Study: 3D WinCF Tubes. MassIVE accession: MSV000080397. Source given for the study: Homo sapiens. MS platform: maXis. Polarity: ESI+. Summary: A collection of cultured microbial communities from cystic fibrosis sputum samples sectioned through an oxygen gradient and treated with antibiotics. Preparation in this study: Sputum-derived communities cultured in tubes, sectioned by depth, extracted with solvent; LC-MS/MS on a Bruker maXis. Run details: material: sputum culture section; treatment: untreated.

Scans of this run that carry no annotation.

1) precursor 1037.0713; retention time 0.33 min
Ion m/z | RelativeIntensity (%)
110.9686 | 3
112.8958 | 5
114.8938 | 8
115.0916 | 3
116.0705 | 100
117.0740 | 9
134.9858 | 3
171.0593 | 4
175.1212 | 5
188.0337 | 3
194.0301 | 6
741.4750 | 3
758.7275 | 3
768.6321 | 3
799.2646 | 3
922.0104 | 51
923.0169 | 12
949.9933 | 3

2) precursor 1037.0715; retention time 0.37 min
Ion m/z | RelativeIntensity (%)
82.9007 | 3
114.0681 | 3
116.0703 | 100
117.0728 | 6
133.0989 | 3
175.1219 | 4
214.0569 | 4
512.7900 | 3
521.5427 | 4
690.8182 | 4
724.6235 | 4
744.3677 | 3
787.7959 | 4
837.8552 | 4
922.0071 | 48
922.1345 | 4
923.0111 | 14
924.0060 | 2

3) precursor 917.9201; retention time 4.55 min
Ion m/z | RelativeIntensity (%)
135.0021 | 39
136.0760 | 82
329.1482 | 100
329.1846 | 43
330.1461 | 42
405.8210 | 44
502.9898 | 38
509.2462 | 41
675.2526 | 38
675.3322 | 38
708.7081 | 50
734.7034 | 44
736.3369 | 43
775.9191 | 46
781.9107 | 39
896.4731 | 40
900.7815 | 40
915.7825 | 45

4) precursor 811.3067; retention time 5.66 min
Ion m/z | RelativeIntensity (%)
98.0776 | 14
175.0354 | 10
184.0730 | 12
228.0658 | 11
317.0398 | 13
363.2093 | 10
425.1354 | 100
425.1964 | 21
426.1484 | 28
426.9320 | 11
427.1398 | 22
428.1405 | 12
531.0975 | 14
532.7800 | 16
558.7516 | 14
562.9886 | 11
619.0108 | 14
808.5945 | 11

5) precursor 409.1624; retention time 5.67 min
Ion m/z | RelativeIntensity (%)
95.0878 | 11
102.0906 | 12
105.0712 | 10
109.1023 | 9
118.0881 | 10
121.0660 | 9
136.9538 | 9
143.0905 | 11
149.0241 | 9
164.0671 | 9
174.8750 | 10
175.1458 | 8
191.1800 | 10
203.0584 | 8
217.0789 | 10
233.1006 | 10
357.2406 | 9
409.1619 | 100

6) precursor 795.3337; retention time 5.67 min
Ion m/z | RelativeIntensity (%)
56.9704 | 13
96.8608 | 14
96.9235 | 15
135.0020 | 11
176.0309 | 11
235.0989 | 19
312.8277 | 11
327.2650 | 11
389.2053 | 11
409.1611 | 100
410.1656 | 18
410.3344 | 14
430.7892 | 11
474.7882 | 14
477.2256 | 13
544.1641 | 14
549.3188 | 11
632.0963 | 11

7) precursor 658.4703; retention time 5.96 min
Ion m/z | RelativeIntensity (%)
242.2825 | 15
244.2623 | 100
245.2633 | 10
246.2748 | 10
312.6630 | 11
342.0469 | 11
350.9868 | 9
361.2009 | 9
365.1976 | 12
368.8574 | 9
377.1846 | 9
378.9587 | 9
440.2024 | 10
441.2916 | 12
444.8398 | 11
490.1316 | 9
502.1973 | 9
551.5164 | 12

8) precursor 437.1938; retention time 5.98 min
Ion m/z | RelativeIntensity (%)
107.0844 | 7
119.0797 | 7
123.1147 | 8
135.0045 | 9
175.1539 | 8
176.0733 | 9
244.9165 | 6
260.9396 | 7
284.1995 | 8
296.8812 | 8
303.1286 | 14
310.1583 | 6
327.2043 | 8
337.2148 | 8
353.2098 | 6
367.2556 | 8
435.3112 | 8
437.1942 | 100

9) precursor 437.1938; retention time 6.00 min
Ion m/z | RelativeIntensity (%)
57.0230 | 3
84.0815 | 5
119.0887 | 3
137.0819 | 3
145.0512 | 4
153.0477 | 3
155.0883 | 3
182.9927 | 3
194.0952 | 3
202.9538 | 4
219.1606 | 3
287.9953 | 4
295.0616 | 3
297.6899 | 4
304.1258 | 4
309.2170 | 4
332.2213 | 3
437.1935 | 100

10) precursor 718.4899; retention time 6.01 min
Ion m/z | RelativeIntensity (%)
57.9393 | 11
109.0962 | 8
133.0323 | 10
202.1277 | 8
239.1857 | 9
304.2852 | 100
305.2871 | 9
352.2128 | 8
357.9964 | 8
419.9987 | 10
437.1909 | 9
438.2189 | 8
455.2214 | 8
576.5019 | 9
577.5093 | 11
579.5386 | 9
614.9179 | 9
646.0212 | 9

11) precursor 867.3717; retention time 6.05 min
Ion m/z | RelativeIntensity (%)
117.0944 | 5
133.0598 | 5
213.0359 | 7
231.1535 | 5
232.1701 | 7
258.1342 | 6
293.1391 | 5
300.9121 | 5
321.0274 | 5
369.0710 | 5
399.4514 | 4
435.4728 | 5
437.1914 | 17
453.1684 | 100
454.1736 | 27
455.1677 | 7
456.1658 | 10
641.7996 | 5

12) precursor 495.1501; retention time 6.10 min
Ion m/z | RelativeIntensity (%)
80.9468 | 8
119.0817 | 9
125.0284 | 11
152.9837 | 12
174.0899 | 11
202.1050 | 18
213.0009 | 9
214.0175 | 11
247.0924 | 9
284.1924 | 9
285.1785 | 10
322.2463 | 11
323.2177 | 9
339.1592 | 11
437.1935 | 100
437.2653 | 15
438.1947 | 76
439.1902 | 16

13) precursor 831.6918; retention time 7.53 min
Ion m/z | RelativeIntensity (%)
124.9974 | 13
146.9855 | 20
184.0724 | 100
212.9575 | 12
221.1397 | 12
225.1007 | 13
274.0965 | 12
292.2989 | 18
313.2746 | 12
366.1438 | 12
552.5199 | 19
575.4952 | 14
577.4879 | 12
631.6210 | 20
633.4218 | 13
691.6610 | 13
811.7247 | 11
829.4926 | 13

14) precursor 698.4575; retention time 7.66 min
Ion m/z | RelativeIntensity (%)
104.1030 | 17
132.0048 | 16
184.0737 | 100
186.0750 | 14
224.1087 | 14
264.2660 | 15
319.0998 | 14
350.2644 | 13
352.3248 | 17
373.1128 | 20
427.9310 | 13
435.2156 | 13
512.2070 | 15
522.4249 | 13
547.2294 | 13
550.3401 | 13
664.4485 | 25
665.4646 | 16

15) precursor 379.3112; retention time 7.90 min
Ion m/z | RelativeIntensity (%)
111.0295 | 11
113.0579 | 7
133.0828 | 8
136.8772 | 8
156.1422 | 8
184.0889 | 9
195.0900 | 9
196.0944 | 9
209.1054 | 9
232.0792 | 9
255.1503 | 6
272.9657 | 11
278.1330 | 9
317.2029 | 7
374.0138 | 7
377.2578 | 6
377.3002 | 8
379.3127 | 100

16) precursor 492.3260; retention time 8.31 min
Ion m/z | RelativeIntensity (%)
113.1340 | 11
135.0554 | 16
137.0611 | 11
140.0726 | 14
185.1775 | 11
203.1041 | 11
251.0457 | 48
257.2760 | 14
307.1097 | 100
351.2960 | 14
361.1896 | 12
363.1721 | 73
363.2552 | 14
364.1750 | 26
364.2334 | 13
378.3282 | 11
404.2693 | 11
419.2375 | 22

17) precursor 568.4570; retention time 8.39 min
Ion m/z | RelativeIntensity (%)
88.0369 | 15
123.1173 | 45
173.0137 | 11
189.1615 | 13
199.1768 | 13
235.0930 | 12
239.1519 | 13
242.1462 | 10
283.2660 | 21
311.2983 | 30
312.2985 | 19
319.2277 | 11
329.3399 | 11
368.3490 | 100
369.3575 | 25
383.3445 | 14
384.3626 | 11
425.4017 | 11

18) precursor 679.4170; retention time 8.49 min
Ion m/z | RelativeIntensity (%)
184.0742 | 17
189.0988 | 8
267.1188 | 8
292.2654 | 9
314.1235 | 8
325.2765 | 9
339.2880 | 9
349.2128 | 14
353.2601 | 17
495.2709 | 11
497.2694 | 14
530.3154 | 9
551.3301 | 18
607.3946 | 11
664.4506 | 8
677.2927 | 9
677.3496 | 9
679.4177 | 100

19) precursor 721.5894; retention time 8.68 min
Ion m/z | RelativeIntensity (%)
95.0869 | 6
104.1093 | 7
108.8619 | 5
124.1434 | 6
151.1504 | 5
184.0724 | 100
185.0764 | 12
259.2503 | 5
542.4865 | 5
543.4943 | 8
575.5058 | 6
576.5130 | 6
577.3813 | 5
577.5187 | 27
578.5247 | 36
579.5213 | 8
666.4906 | 7
721.5874 | 6

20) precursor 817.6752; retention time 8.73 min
Ion m/z | RelativeIntensity (%)
125.0974 | 7
131.0891 | 7
135.1200 | 7
164.0163 | 6
184.0728 | 100
185.0774 | 18
186.0899 | 12
187.0812 | 9
208.1779 | 6
481.2469 | 6
551.4785 | 9
572.5236 | 6
576.0773 | 7
576.5020 | 6
757.5519 | 8
760.4676 | 8
799.6760 | 6
817.6729 | 8

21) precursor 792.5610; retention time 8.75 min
Ion m/z | RelativeIntensity (%)
81.0668 | 4
86.0949 | 4
95.0869 | 5
109.1060 | 4
184.0736 | 100
185.0772 | 12
186.0772 | 11
230.9814 | 5
267.2641 | 5
315.2306 | 4
352.2821 | 7
605.5458 | 40
606.5552 | 15
607.5590 | 6
635.5357 | 5
788.6108 | 14
789.6190 | 5
790.6243 | 6

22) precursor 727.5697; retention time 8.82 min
Ion m/z | RelativeIntensity (%)
86.0986 | 11
125.0005 | 15
146.9799 | 16
170.0588 | 10
173.2178 | 10
175.1329 | 10
180.1802 | 10
183.1434 | 10
184.0729 | 100
301.2091 | 9
375.1489 | 10
419.0626 | 10
542.5171 | 21
544.5073 | 21
666.4877 | 13
668.4966 | 25
725.5464 | 16
727.5786 | 16

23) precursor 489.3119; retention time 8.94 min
Ion m/z | RelativeIntensity (%)
101.0730 | 15
102.0707 | 19
133.0989 | 15
139.0886 | 16
199.0505 | 13
200.0646 | 12
202.1421 | 12
205.0835 | 16
217.1936 | 13
245.1344 | 17
251.0442 | 11
253.1161 | 13
269.1466 | 12
276.0816 | 13
278.7004 | 14
307.1112 | 12
469.2222 | 11
489.3116 | 100

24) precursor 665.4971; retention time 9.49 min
Ion m/z | RelativeIntensity (%)
101.0710 | 14
177.1248 | 14
186.0740 | 17
227.1965 | 14
252.2756 | 21
264.2698 | 58
265.2766 | 33
268.1757 | 17
283.2816 | 13
305.0370 | 16
347.1690 | 15
409.2693 | 17
410.2910 | 14
551.3485 | 14
648.6420 | 15
663.4653 | 20
663.5811 | 16
665.4998 | 100

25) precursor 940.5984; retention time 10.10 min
Ion m/z | RelativeIntensity (%)
417.1790 | 14
464.2108 | 14
472.2383 | 21
473.2874 | 14
474.2609 | 14
528.3096 | 30
563.2255 | 14
583.2449 | 19
584.3672 | 19
638.2952 | 21
677.3496 | 26
734.4277 | 14
751.4291 | 19
770.6139 | 25
807.4702 | 19
810.6122 | 22
937.7510 | 25
940.5985 | 100

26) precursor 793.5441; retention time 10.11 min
Ion m/z | RelativeIntensity (%)
109.1026 | 15
146.9785 | 10
184.0735 | 100
185.0750 | 25
258.1386 | 9
464.2408 | 10
527.3806 | 11
605.5470 | 12
606.5499 | 14
651.5518 | 14
653.5414 | 9
656.5537 | 9
666.4890 | 16
667.4929 | 18
725.5664 | 19
734.5767 | 22
735.5640 | 9
738.5029 | 11

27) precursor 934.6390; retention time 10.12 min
Ion m/z | RelativeIntensity (%)
415.1755 | 41
415.2345 | 21
471.2354 | 56
472.2384 | 26
527.2986 | 100
528.3026 | 23
581.2342 | 34
583.3682 | 21
619.2935 | 27
637.3027 | 70
639.4207 | 21
675.3516 | 24
693.3664 | 72
694.3683 | 45
731.4135 | 30
749.4229 | 41
750.4274 | 32
932.7401 | 22

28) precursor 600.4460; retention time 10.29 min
Ion m/z | RelativeIntensity (%)
117.0927 | 9
133.0850 | 16
137.0591 | 10
145.0500 | 9
161.0641 | 10
179.0698 | 19
190.0574 | 10
197.0748 | 12
207.0647 | 39
225.0746 | 100
226.0785 | 26
236.1282 | 10
240.1467 | 9
263.1640 | 16
264.1259 | 14
281.1373 | 23
391.3379 | 11
473.2972 | 13

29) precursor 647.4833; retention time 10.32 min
Ion m/z | RelativeIntensity (%)
87.0401 | 15
90.0554 | 17
135.1179 | 15
195.0994 | 17
200.1574 | 14
231.1840 | 14
252.2634 | 14
262.2524 | 28
263.2490 | 15
264.2699 | 100
264.3127 | 14
265.2702 | 23
282.2809 | 36
309.2874 | 21
604.5620 | 14
644.4671 | 22
645.5883 | 33
647.4923 | 44

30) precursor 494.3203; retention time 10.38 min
Ion m/z | RelativeIntensity (%)
91.0604 | 20
105.0669 | 18
122.9636 | 15
123.1144 | 15
147.1145 | 25
171.0560 | 17
177.0889 | 17
253.0420 | 87
254.0431 | 41
309.1052 | 92
310.1025 | 21
365.1686 | 100
366.1689 | 42
383.1734 | 21
405.3317 | 26
407.1888 | 15
421.2387 | 22
452.3345 | 16

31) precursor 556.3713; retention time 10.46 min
Ion m/z | RelativeIntensity (%)
87.0437 | 93
106.0757 | 100
133.0888 | 89
155.1528 | 80
165.1309 | 100
178.1156 | 98
212.2390 | 84
224.1565 | 93
227.2025 | 82
254.2781 | 95
266.2812 | 95
282.2760 | 82
314.1411 | 90
416.3488 | 82
497.2959 | 90
515.3705 | 89
540.5542 | 82
554.5619 | 89

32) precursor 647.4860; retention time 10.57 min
Ion m/z | RelativeIntensity (%)
97.0648 | 10
153.0949 | 10
161.0921 | 10
173.1659 | 9
184.8885 | 9
190.1475 | 9
262.2501 | 14
264.2697 | 74
283.2660 | 10
309.2704 | 9
353.2630 | 9
359.3114 | 9
365.3162 | 9
375.2537 | 11
467.3820 | 11
644.6057 | 10
645.4736 | 48
647.4890 | 100

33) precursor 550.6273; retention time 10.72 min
Ion m/z | RelativeIntensity (%)
87.0530 | 18
121.0247 | 17
133.0852 | 14
146.1121 | 18
212.0305 | 15
221.1397 | 17
233.1739 | 23
253.1883 | 15
254.2868 | 18
263.1279 | 21
268.2996 | 14
282.3195 | 14
299.2975 | 19
300.3129 | 19
327.1954 | 19
475.2613 | 17
511.3980 | 16
550.6247 | 100

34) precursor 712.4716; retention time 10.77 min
Ion m/z | RelativeIntensity (%)
185.1342 | 11
252.2683 | 24
264.2672 | 100
282.2831 | 19
405.3412 | 10
506.4913 | 12
509.2380 | 10
518.4923 | 45
536.5044 | 19
565.3187 | 9
575.4933 | 14
591.3600 | 15
647.4199 | 19
648.4204 | 18
649.4420 | 11
674.5327 | 11
698.5514 | 15
709.5191 | 10

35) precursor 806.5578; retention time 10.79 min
Ion m/z | RelativeIntensity (%)
87.0419 | 11
146.9830 | 11
152.1075 | 12
175.1329 | 29
177.1116 | 11
184.0732 | 100
185.0750 | 11
233.1730 | 14
268.1725 | 11
286.0021 | 13
349.2563 | 18
417.2377 | 11
603.5092 | 13
689.6523 | 15
738.5520 | 28
751.5207 | 17
804.5511 | 11
806.5624 | 12

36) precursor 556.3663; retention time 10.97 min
Ion m/z | RelativeIntensity (%)
87.0409 | 100
88.0480 | 46
105.0768 | 46
177.1589 | 46
189.1285 | 44
203.1831 | 43
206.8977 | 43
266.2386 | 47
279.3308 | 45
282.3189 | 46
313.1847 | 46
328.3232 | 64
381.3689 | 46
387.1242 | 44
410.7897 | 46
476.3488 | 46
487.3008 | 46
554.5660 | 92

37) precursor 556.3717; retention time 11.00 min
Ion m/z | RelativeIntensity (%)
87.0449 | 100
133.0873 | 90
162.9944 | 78
176.0626 | 78
177.0690 | 76
211.1483 | 81
222.1103 | 76
227.2142 | 75
270.2824 | 79
280.2620 | 96
284.2931 | 85
306.1869 | 92
327.2095 | 78
413.0330 | 90
429.3357 | 82
435.9332 | 86
458.3817 | 97
554.5596 | 90

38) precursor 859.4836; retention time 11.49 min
Ion m/z | RelativeIntensity (%)
46.0339 | 14
83.0478 | 12
87.0439 | 11
95.0871 | 13
119.0838 | 36
169.0963 | 13
182.0212 | 13
219.1002 | 12
247.1077 | 21
271.1284 | 13
281.0689 | 12
427.2498 | 100
427.3185 | 12
428.2476 | 21
477.2058 | 19
645.4729 | 12
707.3938 | 15
720.4810 | 12

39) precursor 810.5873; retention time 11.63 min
Ion m/z | RelativeIntensity (%)
146.0588 | 13
146.9793 | 41
178.0832 | 14
184.0722 | 100
185.1078 | 13
192.9141 | 15
297.2793 | 14
465.2376 | 13
484.3033 | 14
537.4143 | 13
603.5273 | 17
626.5049 | 14
749.5014 | 15
750.0841 | 14
751.5751 | 15
752.5482 | 16
808.5839 | 18
810.5923 | 16

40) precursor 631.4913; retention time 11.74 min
Ion m/z | RelativeIntensity (%)
169.0493 | 11
169.1568 | 11
264.2705 | 14
313.2679 | 20
319.2267 | 25
376.3318 | 12
461.4991 | 10
474.3065 | 37
475.3180 | 20
530.3715 | 31
531.3728 | 11
585.5350 | 11
586.4380 | 28
586.5281 | 18
587.4445 | 16
614.4915 | 11
629.4712 | 11
631.4927 | 100

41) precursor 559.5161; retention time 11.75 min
Ion m/z | RelativeIntensity (%)
88.0630 | 13
95.0830 | 13
114.0960 | 15
127.1536 | 11
146.1169 | 11
162.0999 | 13
184.8935 | 12
199.1713 | 11
213.2334 | 12
223.1457 | 12
241.1143 | 14
295.0892 | 11
310.3089 | 11
403.0312 | 11
413.1344 | 13
520.5051 | 12
556.5836 | 11
559.5155 | 100

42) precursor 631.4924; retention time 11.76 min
Ion m/z | RelativeIntensity (%)
123.1136 | 6
242.2823 | 9
290.1797 | 5
313.2726 | 13
319.2267 | 5
338.2764 | 10
370.9496 | 5
375.2526 | 6
474.3061 | 16
475.3523 | 9
530.3761 | 10
531.3846 | 7
542.4891 | 6
585.5231 | 5
586.4293 | 13
593.6594 | 5
629.4252 | 5
631.4934 | 100

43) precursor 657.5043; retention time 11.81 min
Ion m/z | RelativeIntensity (%)
122.1051 | 14
128.1439 | 17
133.0863 | 17
171.0166 | 14
197.2094 | 14
236.0907 | 13
311.2232 | 14
320.9774 | 12
321.2516 | 13
349.2606 | 14
395.1364 | 12
447.2870 | 12
467.3977 | 12
509.4573 | 14
527.2612 | 16
602.5035 | 12
655.2698 | 14
657.5069 | 100

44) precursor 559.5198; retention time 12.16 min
Ion m/z | RelativeIntensity (%)
112.1113 | 12
115.0816 | 10
144.0773 | 10
153.1320 | 10
162.0524 | 14
216.9219 | 10
253.1548 | 16
255.2371 | 10
257.0824 | 11
266.2755 | 10
296.0882 | 11
308.2927 | 15
325.3204 | 10
355.8986 | 11
519.3646 | 12
543.0175 | 16
547.0642 | 15
559.5214 | 100

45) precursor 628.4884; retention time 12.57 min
Ion m/z | RelativeIntensity (%)
90.9777 | 8
117.0924 | 6
131.8954 | 6
177.1116 | 6
249.9918 | 5
313.2757 | 15
337.2736 | 9
355.2849 | 15
356.1039 | 6
362.0593 | 5
502.5719 | 6
521.5809 | 7
530.3613 | 6
560.5024 | 100
561.5038 | 53
562.5013 | 28
562.5855 | 7
625.5280 | 8

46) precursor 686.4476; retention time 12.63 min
Ion m/z | RelativeIntensity (%)
99.1140 | 11
117.0891 | 11
151.0745 | 11
177.1149 | 10
283.0612 | 10
296.8058 | 11
303.3068 | 9
313.1621 | 9
319.2277 | 9
369.3577 | 9
449.4490 | 9
450.4332 | 8
463.2728 | 8
559.3914 | 9
560.4995 | 100
561.5060 | 18
684.4984 | 10
684.6580 | 9

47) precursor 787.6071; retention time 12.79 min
Ion m/z | RelativeIntensity (%)
87.0469 | 8
124.0851 | 18
125.0598 | 9
146.9810 | 7
164.0146 | 7
184.0739 | 100
184.1047 | 7
228.1324 | 10
263.2377 | 8
264.2699 | 13
265.2694 | 7
408.2724 | 8
506.3491 | 8
560.5024 | 15
599.4896 | 7
618.9924 | 9
647.5266 | 7
787.6074 | 21

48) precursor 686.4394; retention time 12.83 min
Ion m/z | RelativeIntensity (%)
99.0845 | 8
189.1591 | 7
211.0303 | 9
226.9630 | 9
255.2333 | 8
264.2708 | 8
282.2753 | 14
308.2257 | 9
419.2381 | 8
475.9987 | 7
487.2713 | 7
497.2879 | 7
553.3340 | 11
560.5038 | 17
591.5583 | 11
610.3942 | 12
617.5037 | 10
686.4396 | 100

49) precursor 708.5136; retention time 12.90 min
Ion m/z | RelativeIntensity (%)
105.0750 | 3
439.2024 | 7
495.2668 | 43
495.3599 | 4
496.2687 | 17
497.2772 | 3
551.3287 | 89
552.3315 | 30
553.3383 | 8
607.3912 | 100
608.3944 | 39
609.4000 | 13
663.4544 | 80
663.5504 | 3
664.4590 | 37
665.4570 | 10
666.4659 | 4
708.5056 | 5

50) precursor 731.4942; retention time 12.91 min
Ion m/z | RelativeIntensity (%)
87.0410 | 6
127.8564 | 5
184.0732 | 28
497.3407 | 5
591.4982 | 5
592.5053 | 8
617.5129 | 6
663.4558 | 6
673.6303 | 6
674.6081 | 6
685.4427 | 6
686.4406 | 100
687.4413 | 76
688.4421 | 22
689.4601 | 5
690.5590 | 7
691.0301 | 5
728.6776 | 5

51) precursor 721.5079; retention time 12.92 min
Ion m/z | RelativeIntensity (%)
175.1286 | 6
184.0714 | 10
185.0782 | 5
203.1297 | 5
495.2621 | 11
551.3250 | 10
576.5010 | 5
577.5147 | 6
578.5203 | 5
591.5223 | 5
604.8063 | 6
607.3971 | 12
608.3904 | 10
663.4628 | 15
664.4583 | 6
685.4360 | 100
686.4330 | 12
721.5187 | 5

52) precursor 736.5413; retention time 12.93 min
Ion m/z | RelativeIntensity (%)
87.0438 | 13
101.0891 | 13
108.0876 | 17
117.0907 | 15
184.0732 | 100
185.0716 | 24
198.0844 | 18
269.2478 | 15
429.2979 | 13
465.3336 | 13
552.4554 | 14
597.4829 | 21
598.4824 | 14
607.3965 | 20
619.5068 | 14
670.6068 | 15
672.6183 | 28
734.5632 | 16

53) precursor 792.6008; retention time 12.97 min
Ion m/z | RelativeIntensity (%)
124.0888 | 36
125.0697 | 38
125.0880 | 21
126.1020 | 23
127.0868 | 36
130.0971 | 47
130.1581 | 100
132.1019 | 19
135.0574 | 30
184.0744 | 18
551.3218 | 26
607.3854 | 47
608.3954 | 27
627.5400 | 15
649.5074 | 18
663.4500 | 41
789.6136 | 15
790.5312 | 16

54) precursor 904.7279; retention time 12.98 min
Ion m/z | RelativeIntensity (%)
87.0445 | 29
124.0842 | 13
146.9830 | 14
240.2349 | 13
242.1357 | 11
242.2838 | 100
243.2869 | 20
244.1516 | 15
246.8299 | 11
247.1642 | 26
247.1871 | 14
293.7006 | 12
551.3333 | 13
609.4285 | 12
663.4527 | 30
664.4515 | 14
665.4555 | 12
780.5450 | 13

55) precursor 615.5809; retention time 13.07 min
Ion m/z | RelativeIntensity (%)
98.0680 | 13
106.0389 | 16
110.1057 | 16
135.1179 | 15
206.1040 | 14
239.2414 | 18
265.2508 | 24
283.2674 | 20
308.9869 | 13
334.3266 | 13
339.2844 | 13
465.3894 | 14
513.5178 | 14
573.3523 | 13
578.5167 | 18
579.5147 | 13
613.6461 | 15
615.5781 | 100

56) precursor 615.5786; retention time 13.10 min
Ion m/z | RelativeIntensity (%)
84.0853 | 10
87.0475 | 12
117.0860 | 10
167.1449 | 11
207.9947 | 12
219.0639 | 10
226.1013 | 13
255.2339 | 12
265.2443 | 12
282.8141 | 10
283.2599 | 18
313.2771 | 12
314.2827 | 12
315.2768 | 10
480.3018 | 10
504.3516 | 10
612.6486 | 10
615.5801 | 100

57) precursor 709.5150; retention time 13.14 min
Ion m/z | RelativeIntensity (%)
184.0750 | 19
185.0748 | 13
264.2642 | 15
394.3786 | 11
495.2671 | 54
495.3607 | 13
496.2679 | 37
497.2721 | 11
551.3295 | 80
552.3340 | 17
553.3323 | 12
607.3920 | 100
608.3939 | 50
609.3898 | 16
643.5298 | 13
663.4539 | 93
664.4552 | 34
665.4496 | 18

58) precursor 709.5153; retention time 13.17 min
Ion m/z | RelativeIntensity (%)
101.0751 | 11
184.0720 | 32
185.0741 | 15
333.1792 | 9
383.2083 | 9
438.2032 | 8
495.2668 | 29
496.2676 | 12
522.6213 | 9
551.3267 | 64
552.3311 | 22
599.5920 | 8
607.3906 | 88
608.3989 | 47
609.3934 | 19
610.4122 | 9
663.4533 | 100
664.4585 | 30

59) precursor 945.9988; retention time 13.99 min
Ion m/z | RelativeIntensity (%)
126.0575 | 15
239.1242 | 10
325.8715 | 10
414.2703 | 12
510.8672 | 10
792.7599 | 8
802.5173 | 9
812.6006 | 8
820.8094 | 10
866.6807 | 9
870.8289 | 12
881.8035 | 10
927.3634 | 8
929.6531 | 10
931.1265 | 13
933.2993 | 9
941.5034 | 9
943.9864 | 100

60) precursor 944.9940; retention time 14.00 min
Ion m/z | RelativeIntensity (%)
301.1984 | 54
303.1611 | 67
398.1014 | 87
448.8816 | 54
565.6756 | 53
591.7407 | 58
599.8193 | 58
713.8931 | 72
743.6586 | 45
763.5818 | 71
780.7162 | 58
796.0315 | 55
813.7622 | 46
832.4681 | 43
835.7635 | 54
840.2808 | 67
935.2552 | 49
945.0009 | 100
